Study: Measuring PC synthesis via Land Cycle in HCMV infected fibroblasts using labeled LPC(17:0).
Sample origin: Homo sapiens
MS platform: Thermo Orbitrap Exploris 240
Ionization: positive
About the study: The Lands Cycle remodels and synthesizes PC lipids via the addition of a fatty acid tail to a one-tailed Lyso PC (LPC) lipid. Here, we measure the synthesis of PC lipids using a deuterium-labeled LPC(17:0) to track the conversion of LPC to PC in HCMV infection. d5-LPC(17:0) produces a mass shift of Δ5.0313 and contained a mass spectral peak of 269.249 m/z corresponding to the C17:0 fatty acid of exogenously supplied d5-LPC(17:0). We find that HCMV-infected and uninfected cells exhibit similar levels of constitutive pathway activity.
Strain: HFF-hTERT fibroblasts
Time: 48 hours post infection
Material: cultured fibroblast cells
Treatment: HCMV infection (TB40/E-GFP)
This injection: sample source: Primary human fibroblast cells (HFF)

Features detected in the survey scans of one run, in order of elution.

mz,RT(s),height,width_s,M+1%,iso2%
909.7858,925,2.5e4,5,-,-
744.4470,925,2.4e4,6,-,-
499.4034,926,3.6e4,80,-,-
291.2530,926,3.3e4,7,-,-
480.3226,926,2.9e4,28,-,-
428.2795,926,2.8e4,23,-,-
459.1335,926,2.4e4,6,-,-
408.2381,926,3.2e4,41,-,-
943.8519,926,2.9e4,8,-,-
281.0512,926,2.4e4,3,-,-
486.2759,927,2.7e4,18,-,-
970.8782,929,3.8e4,24,-,-
824.7700,929,3.6e4,8,-,-
945.8672,929,3.2e4,23,-,-
726.4366,929,2.8e4,26,-,-
514.3525,929,2.5e4,3,-,-
395.1827,929,2.7e4,20,-,-
918.8477,930,4.5e4,27,-,-
570.3695,930,3.1e4,17,-,-
495.2716,930,3.1e4,45,-,-
379.1308,930,2.8e4,11,-,-
658.5101,930,2.8e4,10,-,-
768.4137,930,2.5e4,7,-,-
973.8994,930,2.4e4,4,-,-
661.4926,931,3.2e4,44,-,-
674.6301,931,2.7e4,13,-,-
492.3326,931,2.4e4,4,-,-
341.3051,932,2.7e4,16,-,-
661.6172,932,3.4e4,36,-,-
541.4466,932,3.4e4,6,-,-
504.3129,933,2.7e4,12,-,-
360.3238,934,4.3e4,21,-,-
489.3031,934,3.0e4,7,-,-
748.5416,934,2.9e4,18,-,-
757.3567,934,2.8e4,24,-,-
675.5085,934,2.7e4,11,-,-
505.1983,934,2.6e4,4,-,-
445.1199,934,2.4e4,6,-,-
281.0511,934,3.7e4,6,-,-
357.3183,934,3.5e4,37,-,-
